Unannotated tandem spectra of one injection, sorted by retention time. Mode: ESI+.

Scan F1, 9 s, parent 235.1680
[217.0690,100]
[178.8932,63]
[191.7971,38]
[206.9082,30]
[109.1319,19]
[111.0811,16]
[133.0206,16]
[176.1338,15]
[215.9424,14]
[228.8082,14]
[103.8766,14]
[193.2428,13]
[65.9480,13]
[147.0826,13]

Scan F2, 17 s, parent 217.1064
[173.1113,100]
[199.1016,64]
[155.0252,55]
[111.0757,16]
[157.1577,15]
[157.9862,13]
[176.0973,11]
[172.1232,10]
[103.0453,10]
[196.8109,6]
[147.0116,5]
[86.0820,4]
[176.7873,4]
[199.9745,4]
[58.0544,4]
[133.0616,3]
[102.1396,3]
[210.2196,3]
[52.9724,3]

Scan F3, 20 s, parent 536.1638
[281.0508,100]
[299.0616,71]
[415.0362,52]
[149.0447,41]
[341.0174,14]
[223.0639,12]
[221.0840,11]
[344.9776,10]
[147.0647,10]
[326.9630,8]
[237.9922,6]
[93.0679,5]
[437.2756,5]
[322.1349,5]
[178.9420,4]

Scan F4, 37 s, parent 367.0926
[308.9917,100]
[349.1690,73]
[340.0236,68]
[308.1808,21]
[306.9561,19]
[331.4044,19]
[102.0778,18]
[324.7909,17]
[97.0462,13]
[179.1700,11]
[223.0275,7]
[304.0618,7]
[209.1892,7]
[94.9579,7]
[191.2065,6]
[229.2220,6]
[350.0700,6]
[295.2087,5]
[305.2112,5]
[335.1266,4]
[175.1331,4]
[200.0874,3]
[165.1761,3]
[206.9985,3]
[332.0332,3]
[253.1859,3]

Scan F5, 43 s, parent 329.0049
[253.0240,100]
[250.9723,62]
[311.2479,21]
[175.0305,14]
[268.8483,8]
[185.2303,6]
[209.1412,6]
[189.0882,5]
[251.7458,5]
[311.9594,5]
[301.1746,4]
[195.0800,4]
[180.9556,4]
[293.2910,3]
[300.3246,3]
[289.1700,3]
[199.1452,3]
[306.0200,3]

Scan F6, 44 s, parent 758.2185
[281.0591,100]
[429.1916,61]
[503.2021,35]
[659.9183,18]
[266.9875,15]
[264.9841,14]
[739.9948,12]
[415.1113,10]
[453.3305,8]
[697.3378,8]
[341.0696,8]
[484.2076,7]
[496.3030,5]
[284.9388,5]
[640.1029,4]

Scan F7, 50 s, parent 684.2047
[429.1897,100]
[355.1442,41]
[341.1187,16]
[526.6956,11]
[667.3632,11]
[281.1559,9]
[295.2061,9]
[666.7148,7]
[428.3230,7]
[359.1333,5]
[621.2960,5]
[221.1814,4]
[665.7623,4]
[267.2838,2]

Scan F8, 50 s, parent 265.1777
[247.2247,100]
[206.1735,73]
[151.1151,8]
[248.0187,6]
[97.0613,6]
[167.0976,6]
[165.2122,5]
[229.2145,5]
[121.0746,4]
[223.1331,4]
[133.0669,4]
[237.2513,3]
[195.1511,3]
[190.9543,3]
[208.1653,2]
[95.1286,2]
[137.1152,2]

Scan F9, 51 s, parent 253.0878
[235.2320,100]
[175.1472,31]
[195.0387,22]
[155.0206,17]
[221.2135,13]
[207.0917,12]
[217.2106,12]
[177.0540,9]
[193.1405,9]
[123.0792,9]
[165.1726,8]
[97.0219,6]
[167.1185,6]
[163.1497,5]
[179.1205,5]
[210.7735,4]
[168.9350,4]
[151.1049,3]
[196.2239,3]

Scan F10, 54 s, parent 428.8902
[318.9709,100]
[341.0381,65]
[270.2000,17]
[359.1516,16]
[208.8248,13]
[386.0703,11]
[287.3121,6]
[316.2600,6]
[186.1617,6]
[165.0535,5]
[402.1049,5]
[320.2925,5]
[369.2557,5]
[384.8274,5]
[267.1490,5]
[306.8878,4]
[288.2610,4]
[352.9492,4]
[314.9104,4]
[411.0259,4]
[279.2721,4]
[187.0921,3]
[331.0921,3]
[251.1915,3]
[317.9871,3]
[317.3721,3]
[410.2433,2]
[301.1445,2]

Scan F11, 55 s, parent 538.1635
[521.1637,100]
[505.2130,28]
[283.0976,21]
[520.1177,11]
[281.1819,8]
[298.8722,5]
[478.0260,4]
[488.3130,3]
[282.0546,3]
[417.1888,3]
[481.1671,3]
[372.0851,3]
[494.4393,3]
[356.1759,3]
[511.1924,3]
[453.8676,2]
[204.1312,2]
[452.8387,2]
[496.9226,2]

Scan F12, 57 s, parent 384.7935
[367.1310,100]
[368.1369,46]
[103.0231,41]
[340.9546,36]
[241.2498,29]
[201.1073,21]
[364.9290,16]
[195.0985,12]
[325.0393,12]
[305.2893,11]
[234.0111,9]
[187.1177,9]
[358.9311,9]
[205.2024,8]
[273.2303,8]
[254.9397,4]

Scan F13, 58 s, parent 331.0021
[252.9109,100]
[255.0012,68]
[313.2594,37]
[238.8102,32]
[176.9111,28]
[287.0844,18]
[174.9775,18]
[217.1431,17]
[149.1367,14]
[228.1259,13]
[258.2159,12]
[273.3025,11]
[211.0645,10]
[267.9835,8]
[205.9901,7]
[247.1451,6]
[82.0444,6]
[270.8843,6]
[106.1419,4]

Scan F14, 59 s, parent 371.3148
[355.1849,100]
[259.2947,96]
[241.1729,41]
[128.9396,34]
[147.0580,22]
[326.9246,21]
[268.2629,19]
[353.1429,17]
[287.2112,9]
[311.2760,9]
[315.7281,8]
[165.1334,8]
[279.0949,8]
[356.1481,7]
[336.4163,7]
[323.0032,7]
[337.1743,7]
[335.3737,6]
[285.1202,6]
[173.8231,5]
[285.9371,4]
[253.2614,4]
[312.2517,4]
[329.0610,4]
[123.0759,3]
[325.2460,3]
[228.0750,3]
[354.3447,3]

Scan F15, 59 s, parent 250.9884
[233.1227,100]
[174.9352,42]
[117.0740,35]
[195.1593,20]
[181.1158,17]
[137.0706,16]
[123.0958,16]
[58.9579,11]
[201.2454,9]
[175.9761,9]
[177.0287,8]
[223.1353,6]
[209.2133,5]
[192.8340,5]
[114.9639,5]
[191.1782,5]
[135.1316,4]
[167.1172,4]
[125.1200,2]

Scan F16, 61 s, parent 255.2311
[237.2012,100]
[219.2399,24]
[199.1227,14]
[238.2903,12]
[220.2418,12]
[157.1922,11]
[227.0524,10]
[195.9940,9]
[153.0521,8]
[213.2272,7]
[191.2270,7]
[223.0869,6]
[140.8969,6]
[151.0138,5]
[201.2329,5]
[123.1303,5]
[185.1834,5]
[195.0993,4]
[67.0689,4]
[197.1106,4]
[181.1623,4]
[215.2194,4]
[213.8326,4]
[124.0993,3]
[88.0280,3]
[171.1079,3]
[99.0540,2]

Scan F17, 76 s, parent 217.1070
[173.1557,100]
[199.1613,90]
[155.0650,78]
[129.0988,17]
[200.2043,17]
[130.0537,15]
[157.1325,9]
[175.1290,9]
[189.1613,8]
[133.0873,8]
[169.1192,6]
[156.0924,6]
[176.0757,6]
[173.9433,3]

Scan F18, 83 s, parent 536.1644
[281.0507,100]
[299.0616,60]
[415.0364,57]
[149.0447,31]
[341.0178,12]
[223.0652,10]
[359.0262,10]
[503.1045,10]
[344.9785,8]
[221.0844,8]
[140.9749,6]
[210.7892,6]
[147.0655,6]
[488.7888,5]
[533.7455,5]
[432.0524,5]
[514.6245,5]
[95.9798,5]
[202.7716,5]
[102.0412,5]
[401.0141,5]
[256.7588,5]
[284.8942,5]
[100.1304,4]

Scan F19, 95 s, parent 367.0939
[309.0753,100]
[349.2582,47]
[340.1584,41]
[292.0977,10]
[335.8807,10]
[167.1912,8]
[225.2162,8]
[206.9318,7]
[165.1817,7]
[175.1805,7]
[205.1804,7]
[227.1835,7]
[154.9483,5]
[349.8882,5]
[207.8217,5]
[326.1258,5]
[287.9741,4]
[184.9345,4]
[137.0909,3]
[305.0918,3]
[290.8606,3]
[293.0666,3]
[232.7450,3]
[181.2177,2]
[99.0946,2]
[296.0654,2]

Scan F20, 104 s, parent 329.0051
[253.0560,100]
[251.0306,61]
[311.2546,16]
[251.9084,9]
[294.2675,8]
[177.0138,8]
[174.9514,7]
[269.1776,7]
[285.0912,6]
[255.1208,6]
[105.0992,5]
[283.2210,5]
[244.0944,4]
[238.2074,4]
[266.1177,4]
[189.7970,4]
[295.1724,4]
[209.1082,3]
[271.2194,3]
[313.0627,3]
[301.1042,3]
[187.0899,3]
[270.1782,3]

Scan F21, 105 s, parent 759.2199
[281.1025,100]
[503.1073,58]
[504.1362,41]
[715.5865,38]
[722.8901,33]
[677.1425,29]
[430.2110,29]
[743.0673,29]
[646.0505,24]
[298.9692,21]
[282.0157,21]
[415.0754,20]
[249.0018,19]
[445.9741,16]
[360.1101,16]
[300.1818,15]
[742.3066,12]
[355.9586,8]
[429.1795,7]
[699.5591,5]

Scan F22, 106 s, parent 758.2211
[503.0638,100]
[429.1918,78]
[281.0862,62]
[740.8222,53]
[612.9829,25]
[414.9698,24]
[305.2154,15]
[739.9905,14]
[403.3428,14]
[673.7689,11]
[265.1512,11]
[340.8694,10]
[428.1806,9]
[299.1082,8]
[355.2344,6]
[701.2247,5]
[299.8430,5]

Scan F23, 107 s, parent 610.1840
[355.0698,100]
[221.0839,18]
[281.0506,13]
[415.0325,12]
[299.0609,12]
[149.0439,10]
[285.0112,8]
[400.9935,7]
[391.7012,7]
[186.7878,6]
[362.9714,6]

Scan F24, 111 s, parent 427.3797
[269.2164,100]
[315.2572,36]
[185.0379,20]
[287.1788,17]
[203.1348,14]
[297.3258,11]
[409.2409,10]
[128.9996,10]
[328.9366,8]
[111.0066,7]
[141.1620,4]
[401.0731,3]
[382.9337,3]
[382.2141,3]
[366.2582,2]

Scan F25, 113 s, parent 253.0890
[235.1805,100]
[207.1912,29]
[217.0448,27]
[174.9023,24]
[211.1212,18]
[194.1158,12]
[176.8822,9]
[132.9647,9]
[155.0941,8]
[121.0384,7]
[122.9485,7]
[193.0993,6]
[212.0372,6]
[114.9657,5]
[189.2194,5]
[165.2149,4]
[157.0683,4]
[57.0466,3]
[71.8924,3]

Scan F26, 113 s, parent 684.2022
[429.0172,100]
[355.1063,20]
[665.9926,16]
[341.1283,11]
[621.2681,7]
[499.6655,7]
[359.1898,5]
[445.3366,5]
[657.7670,5]
[561.1807,3]
[593.1438,3]
[604.8504,2]

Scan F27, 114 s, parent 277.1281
[231.1554,100]
[259.0362,90]
[203.1595,66]
[236.8470,50]
[241.2708,31]
[235.2148,22]
[221.1826,20]
[183.0392,19]
[236.1131,19]
[216.0322,17]
[66.9904,12]
[249.1653,10]
[161.0646,7]
[147.9961,7]
[164.8825,5]

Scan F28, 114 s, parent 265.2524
[247.2595,100]
[206.1968,77]
[149.1914,21]
[81.0591,17]
[109.0171,14]
[223.9403,14]
[177.1679,11]
[207.1518,10]
[141.1261,7]
[229.2790,7]
[177.8206,6]
[219.0798,5]
[249.2421,5]
[237.2449,4]
[122.9247,3]
[221.9234,3]
[180.0945,3]
[59.0088,3]
[102.0092,3]
[100.0612,3]
[205.2211,3]
[57.0011,3]
[146.9762,3]
[125.1543,3]
[153.0199,2]
[203.2405,2]
[169.1120,2]

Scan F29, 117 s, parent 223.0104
[205.1992,100]
[177.0575,67]
[206.1772,47]
[207.0072,39]
[181.0319,21]
[208.9676,15]
[195.2505,12]
[97.1100,12]
[203.2168,12]
[210.0147,9]
[203.9371,8]
[167.1949,8]
[165.1549,7]
[81.0399,5]

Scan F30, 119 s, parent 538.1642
[521.2693,100]
[505.2316,44]
[519.7871,19]
[281.0980,10]
[282.1721,10]
[283.1544,8]
[478.9184,6]
[221.1350,4]
[231.1632,3]
[515.4146,3]
[184.0635,3]
[502.7435,3]
[499.9987,2]
[440.1989,2]
[364.2460,2]
[409.0733,2]

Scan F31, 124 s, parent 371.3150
[355.1458,100]
[259.2033,56]
[241.0434,34]
[353.2691,27]
[129.0614,26]
[147.0621,23]
[311.8698,19]
[286.7370,16]
[354.0960,12]
[301.2572,12]
[111.0441,9]
[195.0776,5]
[313.0468,4]
[133.1324,4]
[348.6620,4]
[295.2601,3]
[362.7625,3]
[114.9801,2]
[321.2886,2]

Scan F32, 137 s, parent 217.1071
[173.0779,100]
[199.0545,95]
[155.0799,76]
[174.1358,17]
[200.0563,11]
[147.1711,9]
[157.0709,9]
[110.9782,4]
[133.0175,3]

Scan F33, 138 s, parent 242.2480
[224.2474,100]
[225.2062,65]
[198.0016,24]
[196.1696,22]
[211.1551,12]
[216.8830,9]
[201.0058,8]
[163.0529,7]
[196.8064,4]
[226.2684,3]

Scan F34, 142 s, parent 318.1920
[301.1560,100]
[300.2159,55]
[254.2714,19]
[259.3172,19]
[236.8752,17]
[274.7225,14]
[283.1236,14]
[248.9022,14]
[162.1102,12]
[294.9522,11]
[99.0969,10]
[219.0190,10]
[138.0668,9]
[276.1787,7]
[274.0324,7]
[215.1076,5]
[187.0433,5]
[178.9566,4]

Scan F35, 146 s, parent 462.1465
[445.1838,100]
[444.5403,20]
[342.9218,12]
[400.8618,7]
[375.9689,7]
[445.9322,4]
[169.0509,4]
[404.1142,3]
[222.0933,3]
[364.1917,2]

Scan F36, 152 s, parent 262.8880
[164.9203,100]
[142.9383,32]
[262.8868,31]
[245.2280,3]
[128.9520,3]
[214.8499,2]
[166.9555,2]
[164.9409,2]
[231.8129,2]

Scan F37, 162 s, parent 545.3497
[527.3200,100]
[536.8270,77]
[528.2128,48]
[464.9498,35]
[473.2846,21]
[425.3126,14]
[491.1918,14]
[447.0228,14]
[389.0192,13]
[518.3454,13]
[171.9293,12]
[284.0211,11]
[522.7535,10]
[357.0935,9]
[343.1809,9]
[385.2783,9]
[350.8842,8]
[231.0149,8]
[501.3892,8]
[297.1617,8]
[388.0229,7]
[196.9869,7]
[192.1144,7]
[214.9551,7]
[512.9858,7]
[540.2809,7]
[533.8485,7]
[455.1991,6]

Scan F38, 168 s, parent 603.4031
[545.3743,100]
[585.4701,17]
[594.9404,13]
[586.4870,9]
[591.9055,6]
[568.4614,4]
[547.2838,3]
[558.4392,3]
[485.0354,3]
[453.7179,3]
[567.4252,2]
[576.8974,2]

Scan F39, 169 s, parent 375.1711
[319.1089,100]
[375.1718,58]
[263.0465,46]

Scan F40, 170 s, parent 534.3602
[433.2402,100]
[377.1776,83]
[376.1741,65]
[489.3025,41]
[432.2365,39]
[375.1723,16]
[534.3642,8]
[488.2998,5]
[489.9488,3]
[150.9288,3]
[531.7052,3]
[125.1546,3]
[197.1544,2]
[420.4078,2]
[348.1591,2]
[181.0329,2]
[370.1749,2]
[496.4472,2]
[105.0269,2]

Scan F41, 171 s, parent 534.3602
[489.3787,100]
[488.4457,61]
[433.3333,22]
[432.3351,17]
[487.5160,7]
[431.2872,4]

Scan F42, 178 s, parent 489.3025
[377.1778,100]
[376.1750,62]
[433.2405,33]
[375.1717,11]
[432.2367,9]
[320.1132,7]
[321.1147,7]
[489.3048,3]
[319.1074,3]

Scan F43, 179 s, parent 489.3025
[433.3055,100]
[432.3478,31]
[377.2332,12]
[376.2114,8]
[471.3865,4]
[431.5059,3]

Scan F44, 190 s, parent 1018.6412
[983.5593,100]
[987.0576,56]
[973.6567,51]
[616.3214,40]
[532.3854,35]
[1000.5323,34]
[598.4462,34]
[1002.0391,30]
[534.3281,29]
[982.8806,26]
[531.3517,26]
[624.6339,20]
[306.1291,20]
[657.5622,17]
[937.5412,16]
[615.5426,16]
[991.3101,16]
[256.1503,15]
[432.1953,15]
[971.3044,15]
[944.4564,13]
[271.1168,13]
[691.4482,10]
[586.5338,10]
[926.6248,9]
[510.4836,7]
[444.3593,6]
[325.2845,4]

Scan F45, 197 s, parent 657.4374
[601.2585,100]
[545.1962,72]
[544.1935,33]
[600.2559,21]
[370.1851,19]
[371.1889,15]
[314.1238,12]
[369.1823,12]
[313.1184,8]
[315.1245,7]
[489.1329,7]
[171.1498,6]
[283.1085,5]
[181.0259,5]
[488.1311,5]
[543.1897,4]
[284.1111,4]
[285.1147,2]
[227.0487,2]

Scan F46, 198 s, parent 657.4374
[601.2966,100]
[600.2973,26]
[171.0280,23]
[545.2106,11]
[544.2914,4]
[575.1502,3]
[371.1752,2]
[599.3898,2]

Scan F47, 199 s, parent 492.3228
[475.3774,100]
[437.3144,69]
[474.4316,27]
[436.4842,15]
[410.1870,7]
[411.2912,3]
[418.4054,3]
[419.4519,2]
[345.1969,2]

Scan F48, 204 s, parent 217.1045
[199.0411,100]
[155.0785,93]
[173.0965,63]
[200.2273,58]
[172.0969,26]
[96.8801,22]
[202.0074,21]
[175.1554,20]
[97.9252,15]
[146.0616,13]
[189.0127,12]
[126.1575,9]
[141.0986,9]
[113.0336,9]
[171.1833,6]
[56.0519,6]
[159.1114,5]

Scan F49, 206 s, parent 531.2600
[513.2306,100]
[487.1790,53]
[488.2559,45]
[443.4057,45]
[514.3639,41]
[486.5661,30]
[496.4772,28]
[265.1832,25]
[474.0002,25]
[177.0858,25]
[171.1108,24]
[521.5331,21]
[475.4492,21]
[221.2468,20]
[462.0998,19]
[493.4303,18]
[420.2770,17]
[162.9663,14]
[337.3537,14]
[325.1759,13]
[522.2510,13]
[315.2564,12]
[445.4230,11]
[348.0057,11]
[440.7961,10]
[509.1801,10]
[415.4980,9]
[511.1013,9]

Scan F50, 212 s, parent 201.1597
[138.1500,100]
[156.1537,84]
[171.1628,76]
[168.1696,58]
[183.0680,40]
[101.9790,25]
[152.9396,22]
[114.0947,18]
[173.0860,16]
[184.0567,15]
[56.0196,13]
[141.0493,12]
[112.0401,10]
[185.0770,10]
[106.9302,10]
[58.0243,8]
[85.0344,7]
[83.0109,6]
[143.1215,4]
[157.2052,3]

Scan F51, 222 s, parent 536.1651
[281.0507,100]
[299.0613,63]
[149.0445,48]
[415.0352,37]
[326.9629,15]
[147.0656,10]
[341.0233,10]
[221.0847,9]
[223.0653,8]
[359.0242,8]
[285.2518,6]
[114.1540,6]
[401.4018,6]

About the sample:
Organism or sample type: Homo sapiens
Acquired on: LTQ Orbitrap Velos
Sample: treatment: MERS-CoV delta4b mutant infection; time: 12 hours; method: lipidomics, positive mode; material: Calu-3 2B4 cells
Project: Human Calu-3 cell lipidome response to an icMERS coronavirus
